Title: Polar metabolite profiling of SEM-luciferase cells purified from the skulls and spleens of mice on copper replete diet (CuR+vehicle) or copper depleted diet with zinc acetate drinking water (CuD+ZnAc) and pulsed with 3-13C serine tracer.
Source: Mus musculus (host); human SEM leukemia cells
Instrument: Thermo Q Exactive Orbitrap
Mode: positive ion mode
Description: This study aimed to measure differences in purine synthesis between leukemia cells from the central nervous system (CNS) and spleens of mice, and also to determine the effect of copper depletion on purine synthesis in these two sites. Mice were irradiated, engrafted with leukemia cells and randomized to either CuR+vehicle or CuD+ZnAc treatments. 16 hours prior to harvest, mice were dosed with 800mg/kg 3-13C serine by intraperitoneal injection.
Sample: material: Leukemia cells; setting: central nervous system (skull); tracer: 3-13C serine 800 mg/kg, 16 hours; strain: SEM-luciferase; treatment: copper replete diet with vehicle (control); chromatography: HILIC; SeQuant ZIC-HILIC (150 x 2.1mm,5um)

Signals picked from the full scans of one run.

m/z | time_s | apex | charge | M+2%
717.027 | 459 | 9.5e6 | - | -
446.027 | 459 | 5.0e6 | - | -
499.026 | 459 | 4.0e6 | - | -
362.067 | 459 | 3.7e6 | - | -
448.024 | 459 | 3.3e6 | - | -
497.029 | 459 | 3.2e6 | - | -
442.033 | 459 | 2.0e6 | - | -
393.030 | 459 | 1.9e6 | - | -
262.095 | 459 | 1.4e6 | - | -
371.023 | 459 | 1.3e6 | - | -
90.055 | 460 | 3.5e7 | - | -
133.079 | 460 | 3.2e7 | 1 | -
709.039 | 460 | 8.9e6 | 1 | -
707.042 | 460 | 2.6e6 | - | -
503.020 | 460 | 1.4e6 | - | -
554.022 | 460 | 1.4e6 | 1 | -
450.021 | 460 | 1.4e6 | - | -
120.065 | 461 | 8.7e7 | 1 | 1
165.087 | 461 | 1.6e7 | - | -
104.106 | 461 | 1.6e7 | - | -
102.054 | 461 | 1.3e7 | 1 | -
74.096 | 461 | 7.8e6 | - | -
74.060 | 461 | 7.3e6 | - | -
132.071 | 461 | 5.0e6 | - | -
389.160 | 461 | 4.7e6 | 1 | -
259.100 | 461 | 4.5e6 | - | -
444.031 | 461 | 4.2e6 | - | -
132.082 | 461 | 3.7e6 | - | -
125.075 | 461 | 3.1e6 | - | -
132.070 | 461 | 1.8e6 | - | -
132.084 | 461 | 1.4e6 | - | -
552.025 | 461 | 1.4e6 | - | -
258.102 | 462 | 1.3e9 | 1 | 1
156.076 | 462 | 7.9e7 | 1 | -
110.071 | 462 | 7.9e6 | 1 | -
102.127 | 462 | 7.6e6 | 1 | -
184.072 | 462 | 7.4e6 | 1 | -
133.073 | 462 | 7.2e6 | - | -
124.999 | 462 | 4.5e6 | - | -
132.072 | 462 | 4.5e6 | - | -
118.079 | 462 | 2.4e6 | - | -
132.118 | 462 | 1.3e6 | - | -
263.138 | 462 | 1.3e6 | - | -
160.060 | 462 | 1.2e6 | - | -
114.066 | 463 | 6.5e6 | - | -
442.140 | 463 | 2.6e6 | 1 | -
515.179 | 463 | 2.2e6 | - | -
296.120 | 463 | 1.3e6 | - | -
235.088 | 465 | 9.3e7 | 1 | 2
258.117 | 465 | 6.8e6 | - | -
336.075 | 465 | 5.6e6 | - | -
132.080 | 465 | 3.5e6 | - | -
316.149 | 465 | 2.3e6 | - | -
298.077 | 465 | 2.2e6 | - | -
83.060 | 465 | 2.0e6 | - | -
270.140 | 465 | 1.7e6 | - | -
258.056 | 465 | 1.3e6 | - | -
405.187 | 465 | 1.2e6 | - | -
284.097 | 466 | 2.0e6 | - | -
129.065 | 467 | 3.9e6 | - | -
257.056 | 467 | 3.7e6 | - | -
90.055 | 469 | 8.3e7 | 1 | 1
139.122 | 470 | 7.3e6 | - | -
280.082 | 470 | 5.9e6 | 1 | -
666.097 | 470 | 5.2e6 | 1 | 11
74.096 | 471 | 8.1e6 | - | -
258.091 | 471 | 1.9e6 | - | -
665.130 | 471 | 1.4e6 | - | -
90.055 | 473 | 7.9e7 | 1 | 1
104.106 | 473 | 7.9e7 | - | -
167.153 | 474 | 2.4e6 | - | -
94.062 | 474 | 1.4e6 | - | -
355.051 | 476 | 1.1e7 | 1 | -
444.354 | 476 | 2.0e6 | 1 | -
104.107 | 477 | 1.2e8 | - | -
74.096 | 477 | 7.2e6 | 1 | -
188.175 | 477 | 1.9e6 | - | -
110.026 | 477 | 1.3e6 | - | -
370.033 | 479 | 5.3e6 | 1 | 5
348.054 | 481 | 1.0e8 | 1 | 4
376.109 | 481 | 6.3e6 | - | -
136.061 | 482 | 5.9e6 | - | -
170.057 | 482 | 3.0e6 | - | -
111.091 | 482 | 1.5e6 | - | -
84.044 | 483 | 6.2e6 | - | -
215.068 | 483 | 1.5e6 | - | -
108.011 | 484 | 1.9e6 | - | -
104.107 | 485 | 1.8e8 | 1 | -
723.081 | 485 | 1.4e6 | 1 | 15
664.082 | 486 | 3.6e7 | 1 | -
90.055 | 486 | 1.7e7 | - | -
110.027 | 486 | 5.1e6 | - | -
126.017 | 486 | 3.0e6 | - | -
126.026 | 486 | 3.0e6 | - | -
914.117 | 486 | 2.8e6 | - | -
458.075 | 486 | 1.9e6 | 1 | -
598.065 | 486 | 1.7e6 | 1 | -
708.099 | 486 | 1.6e6 | 1 | 22
583.081 | 486 | 1.4e6 | 1 | -
789.099 | 487 | 4.4e6 | 1 | 13
108.011 | 487 | 3.7e6 | - | -
582.557 | 489 | 3.5e6 | 2 | -
707.572 | 489 | 2.0e6 | 1 | -
770.081 | 489 | 1.6e6 | 2 | -
126.021 | 490 | 4.4e8 | 1 | 4
147.076 | 490 | 3.2e8 | 1 | 1
251.030 | 490 | 7.9e7 | 1 | 8
501.036 | 490 | 2.9e7 | 1 | 18
376.032 | 490 | 1.7e7 | 1 | 14
626.046 | 490 | 1.5e7 | 1 | 23
84.044 | 490 | 1.2e7 | - | -
123.055 | 490 | 1.1e7 | 1 | -
167.048 | 490 | 1.1e7 | 1 | 5
127.025 | 490 | 9.7e6 | - | -
751.063 | 490 | 5.6e6 | 1 | 28
143.048 | 490 | 4.1e6 | - | -
101.071 | 490 | 3.8e6 | - | -
127.021 | 490 | 3.4e6 | - | -
518.059 | 490 | 3.0e6 | 1 | 97
645.064 | 490 | 2.8e6 | 2 | -
148.073 | 490 | 2.5e6 | - | -
876.080 | 490 | 2.2e6 | 1 | 32
832.589 | 490 | 1.3e6 | - | -
148.003 | 491 | 1.1e7 | 1 | 5
398.011 | 491 | 7.8e6 | 1 | 14
523.014 | 491 | 7.1e6 | 1 | 18
552.049 | 491 | 4.9e6 | 1 | 11
773.045 | 491 | 4.8e6 | 1 | 35
273.010 | 491 | 2.8e6 | - | -
824.062 | 491 | 1.5e6 | 1 | 33
449.025 | 492 | 1.9e6 | 1 | -
126.028 | 492 | 1.6e6 | - | -
130.044 | 492 | 1.5e6 | - | -
131.053 | 493 | 1.1e7 | - | -
144.982 | 493 | 2.9e6 | - | -
147.070 | 493 | 2.2e6 | - | -
84.044 | 494 | 1.2e7 | - | -
368.063 | 494 | 2.1e6 | - | -
127.018 | 494 | 1.5e6 | - | -
147.082 | 496 | 2.2e6 | - | -
147.071 | 496 | 2.1e6 | - | -
84.044 | 498 | 1.3e7 | - | -
194.065 | 500 | 2.3e6 | - | -
474.094 | 500 | 1.8e6 | 1 | -
90.055 | 504 | 1.4e7 | - | -
473.090 | 504 | 1.1e7 | - | -
216.060 | 504 | 4.8e6 | 1 | 6
204.042 | 504 | 1.9e6 | - | -
361.166 | 504 | 1.4e6 | 1 | -
217.079 | 505 | 4.0e6 | 1 | -
361.040 | 505 | 3.2e6 | 1 | -
333.072 | 506 | 1.5e8 | 1 | 4
104.107 | 506 | 1.5e8 | - | -
177.039 | 506 | 1.1e7 | 1 | -
537.007 | 506 | 2.1e6 | 1 | 17
378.064 | 506 | 1.5e6 | 1 | -
158.153 | 506 | 1.3e6 | - | -
133.060 | 507 | 4.3e7 | 1 | 1
87.055 | 507 | 3.5e6 | - | -
116.034 | 507 | 3.1e6 | - | -
141.018 | 507 | 2.2e6 | - | -
177.086 | 507 | 2.0e6 | - | -
383.020 | 507 | 1.5e6 | 1 | -
134.044 | 508 | 6.9e6 | 1 | -
88.039 | 508 | 2.8e6 | - | -
290.077 | 508 | 1.5e6 | - | -
102.127 | 509 | 5.6e6 | - | -
326.094 | 509 | 3.3e6 | 1 | -
346.004 | 510 | 2.2e6 | - | -
104.070 | 510 | 2.0e6 | - | -
293.088 | 512 | 1.1e8 | 1 | 2
160.060 | 512 | 2.9e6 | - | -
148.052 | 512 | 2.8e6 | - | -
84.044 | 513 | 3.8e7 | - | -
227.111 | 513 | 2.8e6 | - | -
252.101 | 513 | 2.6e6 | - | -
355.051 | 514 | 3.1e6 | - | -
507.044 | 516 | 9.7e6 | 1 | 4
171.076 | 516 | 9.2e6 | 1 | -
131.033 | 516 | 2.8e6 | - | -
456.033 | 516 | 2.6e6 | 1 | -
273.067 | 516 | 1.5e6 | - | -
331.040 | 516 | 1.2e6 | - | -
148.060 | 517 | 1.2e9 | 1 | 1
130.049 | 517 | 2.4e8 | 1 | 1
149.063 | 517 | 6.9e7 | 1 | 1
315.067 | 517 | 2.2e7 | 1 | -
76.039 | 517 | 1.0e7 | - | -
491.069 | 517 | 7.9e6 | 1 | -
154.073 | 517 | 3.8e6 | - | -
85.028 | 517 | 1.3e6 | - | -
465.093 | 517 | 1.3e6 | - | -
84.044 | 518 | 4.6e7 | 1 | -
102.054 | 518 | 4.0e7 | 1 | -
478.068 | 518 | 2.0e7 | 1 | 4
331.031 | 518 | 9.7e6 | 1 | -
440.056 | 518 | 7.7e6 | 1 | 17
645.070 | 518 | 4.1e6 | 1 | 23
587.100 | 518 | 2.3e6 | 1 | 28
462.094 | 520 | 5.2e7 | 1 | 14
629.093 | 520 | 8.3e6 | 1 | -
148.066 | 520 | 7.6e6 | - | -
484.073 | 520 | 2.7e6 | 1 | -
623.114 | 520 | 2.0e6 | 1 | 42
130.054 | 520 | 1.8e6 | - | -
609.138 | 520 | 1.3e6 | - | -
76.039 | 521 | 1.0e7 | 1 | -
148.055 | 521 | 5.9e6 | - | -
337.035 | 521 | 5.7e6 | 1 | 14
514.077 | 521 | 5.6e6 | 1 | -
647.112 | 521 | 3.1e6 | 1 | 21
315.055 | 522 | 1.1e8 | 1 | 13
106.049 | 522 | 7.0e6 | - | -
104.107 | 523 | 6.8e7 | - | -
812.162 | 523 | 3.5e6 | 1 | 34
631.091 | 523 | 3.0e6 | 1 | -
148.010 | 523 | 1.8e6 | - | -
384.095 | 523 | 1.2e6 | - | -
184.072 | 524 | 9.6e8 | 1 | 1
498.103 | 524 | 3.0e7 | 1 | 14
530.089 | 524 | 6.0e6 | 1 | 13
124.999 | 524 | 4.4e6 | - | -
185.070 | 524 | 3.1e6 | - | -
681.165 | 524 | 3.1e6 | 1 | 16
387.120 | 524 | 2.9e6 | 1 | -
520.082 | 524 | 2.9e6 | 1 | -
713.155 | 524 | 1.7e6 | 1 | -
367.120 | 525 | 3.7e7 | 1 | 2
198.052 | 525 | 2.0e6 | - | -
516.119 | 525 | 1.9e6 | - | -
242.122 | 525 | 1.7e6 | - | -
222.026 | 525 | 1.2e6 | - | -
113.070 | 526 | 2.5e6 | - | -
184.059 | 526 | 1.2e6 | - | -
216.060 | 528 | 2.5e7 | 1 | 2
399.107 | 528 | 3.3e6 | - | -
134.044 | 529 | 1.7e7 | - | -
206.053 | 529 | 1.2e7 | - | -
262.043 | 529 | 7.3e6 | - | -
238.040 | 529 | 2.3e6 | - | -
184.007 | 529 | 1.5e6 | - | -
184.062 | 530 | 2.9e6 | - | -
490.133 | 530 | 1.9e6 | 1 | -
184.086 | 530 | 1.6e6 | - | -
162.075 | 531 | 7.9e6 | 1 | -
139.122 | 531 | 7.4e6 | - | -
116.070 | 532 | 4.8e6 | - | -
144.065 | 532 | 3.0e6 | - | -
139.055 | 532 | 1.5e6 | - | -
134.044 | 533 | 2.6e7 | 1 | 1
399.122 | 533 | 2.1e7 | 1 | 5
113.070 | 533 | 6.9e6 | 1 | -
88.039 | 533 | 4.0e6 | - | -
198.084 | 533 | 3.3e6 | 1 | -
819.098 | 533 | 2.3e6 | 1 | 37
115.086 | 533 | 2.1e6 | - | -
720.092 | 533 | 1.7e6 | 1 | -
100.112 | 533 | 1.7e6 | 1 | -
176.102 | 534 | 1.4e8 | 1 | -
159.076 | 534 | 1.2e8 | 1 | -
84.044 | 534 | 6.4e6 | - | -
116.034 | 534 | 1.8e6 | - | -
114.054 | 534 | 1.4e6 | - | -
688.102 | 536 | 1.7e7 | 1 | 11
105.110 | 536 | 2.9e6 | - | -
274.061 | 536 | 2.2e6 | - | -
710.084 | 536 | 1.9e6 | - | -
177.100 | 536 | 1.8e6 | - | -
630.049 | 536 | 1.4e6 | 1 | -
347.001 | 536 | 1.4e6 | - | -
837.118 | 536 | 1.3e6 | 1 | -
345.993 | 538 | 2.8e6 | - | -
680.132 | 538 | 2.0e6 | - | -
505.039 | 540 | 3.2e8 | 1 | 7
508.039 | 540 | 1.4e7 | 1 | 7
298.085 | 540 | 6.1e6 | 1 | -
306.064 | 540 | 3.1e6 | - | -
184.065 | 540 | 2.5e6 | - | -
419.059 | 540 | 1.5e6 | 1 | -
527.017 | 541 | 1.3e7 | 1 | -
140.010 | 542 | 2.9e6 | - | -
130.049 | 544 | 1.5e7 | - | -
859.044 | 544 | 2.2e6 | 1 | 51
354.995 | 545 | 2.0e7 | 1 | 58
173.020 | 545 | 1.6e7 | 1 | 2
98.984 | 545 | 5.2e6 | - | -
526.992 | 545 | 1.4e6 | - | -
269.092 | 545 | 1.3e6 | - | -
358.990 | 546 | 7.1e6 | 1 | -
195.002 | 546 | 2.8e6 | 1 | -
448.022 | 546 | 1.4e6 | 1 | -
336.126 | 548 | 1.6e6 | 1 | -
112.050 | 548 | 1.4e6 | - | -
431.047 | 552 | 4.8e6 | 1 | -
349.999 | 552 | 4.6e6 | 1 | -
308.052 | 552 | 2.2e6 | 1 | -
489.085 | 553 | 3.6e7 | 1 | 3
339.054 | 554 | 1.4e7 | 1 | 2
611.068 | 556 | 2.4e6 | - | -
245.107 | 556 | 2.4e6 | - | -
752.040 | 556 | 1.2e6 | 1 | -
325.029 | 557 | 1.2e7 | 1 | 2
349.001 | 558 | 2.3e6 | - | -
428.011 | 560 | 1.1e8 | 1 | 5
293.088 | 560 | 6.5e7 | 1 | 2
449.993 | 560 | 6.9e6 | 1 | 6
212.041 | 560 | 4.7e6 | 1 | -
138.054 | 560 | 4.2e6 | - | -
855.037 | 560 | 3.1e6 | 1 | 16
176.055 | 560 | 2.2e6 | - | -
166.070 | 560 | 2.0e6 | - | -
160.060 | 560 | 1.9e6 | - | -
175.071 | 560 | 1.3e6 | - | -
315.047 | 561 | 4.1e6 | 1 | -
136.061 | 562 | 5.8e6 | 1 | 3
348.054 | 563 | 4.8e6 | 1 | -
630.036 | 563 | 3.7e6 | 1 | 6
204.085 | 564 | 1.1e7 | 1 | -
102.127 | 564 | 8.2e6 | - | -
74.096 | 564 | 5.4e6 | - | -
138.054 | 564 | 5.2e6 | - | -
625.081 | 564 | 3.0e6 | 1 | -
404.987 | 564 | 2.1e6 | 1 | -
144.065 | 564 | 2.1e6 | - | -
191.065 | 564 | 1.5e6 | - | -
608.054 | 565 | 3.5e7 | 1 | 5
422.013 | 565 | 1.6e6 | - | -
131.117 | 565 | 1.4e6 | - | -
192.049 | 565 | 1.3e6 | - | -
235.088 | 566 | 1.6e6 | 1 | -
210.059 | 566 | 1.5e6 | - | -
615.121 | 568 | 2.2e6 | 1 | -
324.045 | 568 | 1.4e6 | - | -
749.076 | 570 | 7.6e6 | 1 | 7
137.045 | 570 | 7.3e6 | - | -
569.022 | 570 | 7.1e6 | 1 | 6
118.086 | 571 | 1.3e7 | - | -
231.093 | 571 | 4.0e6 | 1 | -
890.098 | 571 | 2.9e6 | 1 | 10
142.019 | 571 | 1.3e6 | - | -
710.041 | 572 | 2.0e6 | 1 | -
325.078 | 575 | 2.4e6 | 1 | -
277.130 | 575 | 1.6e6 | - | -
142.026 | 577 | 2.2e8 | 1 | 1
283.036 | 577 | 1.7e8 | 1 | 2
490.044 | 577 | 2.5e7 | 1 | 5
349.038 | 577 | 2.2e7 | 1 | 4
137.045 | 577 | 1.2e7 | 1 | 2
847.092 | 577 | 5.0e6 | 1 | 5
776.580 | 577 | 2.5e6 | 1 | -
424.042 | 578 | 6.4e7 | 1 | 3
565.050 | 578 | 2.1e7 | 1 | 4
706.069 | 578 | 9.2e6 | 1 | 5
188.175 | 578 | 3.1e6 | 1 | -
631.058 | 579 | 9.4e6 | 1 | 7
772.080 | 579 | 2.9e6 | 1 | 9
305.016 | 580 | 8.8e6 | 1 | -
446.020 | 580 | 3.5e6 | - | -
205.033 | 580 | 1.8e6 | - | -
587.032 | 580 | 1.3e6 | - | -
142.030 | 580 | 1.3e6 | - | -
104.107 | 583 | 6.4e7 | - | -
74.096 | 584 | 4.0e6 | - | -
164.008 | 585 | 1.0e7 | 1 | -
130.158 | 585 | 5.9e6 | - | -
663.026 | 585 | 1.4e6 | - | -
120.966 | 585 | 1.3e6 | - | -
102.127 | 586 | 9.8e6 | - | -
105.110 | 586 | 3.9e6 | - | -
293.088 | 591 | 2.1e7 | 1 | 2
647.424 | 591 | 7.5e6 | 1 | 11
465.049 | 592 | 2.1e6 | 1 | -
88.112 | 593 | 3.9e6 | - | -
112.050 | 594 | 1.6e6 | - | -
235.088 | 594 | 1.6e6 | - | -
102.127 | 595 | 9.9e6 | 1 | -
263.116 | 595 | 1.6e6 | 1 | -
335.060 | 598 | 4.6e6 | 1 | 3
338.327 | 598 | 2.0e6 | - | -
263.080 | 598 | 1.5e6 | 1 | -
338.062 | 602 | 1.6e6 | 1 | -
223.071 | 606 | 4.7e6 | 1 | 4
482.967 | 606 | 1.2e6 | 1 | -
499.993 | 607 | 1.5e6 | 1 | -
588.052 | 609 | 2.9e6 | 1 | -
112.050 | 610 | 3.0e6 | 1 | -
447.042 | 611 | 3.0e7 | 1 | 3
324.045 | 611 | 1.5e7 | 1 | 2
346.025 | 611 | 2.0e6 | 1 | -
469.020 | 612 | 1.3e6 | 1 | -
118.086 | 625 | 1.4e7 | - | -
88.112 | 625 | 5.1e6 | - | -
287.054 | 625 | 1.9e6 | 1 | -
444.354 | 625 | 1.8e6 | - | -
348.054 | 626 | 4.0e6 | 1 | -
648.988 | 626 | 3.4e6 | 1 | 9
585.058 | 626 | 1.9e6 | 1 | -
627.915 | 626 | 1.6e6 | 1 | 16
589.010 | 626 | 1.3e6 | 1 | -
88.112 | 629 | 4.9e6 | - | -
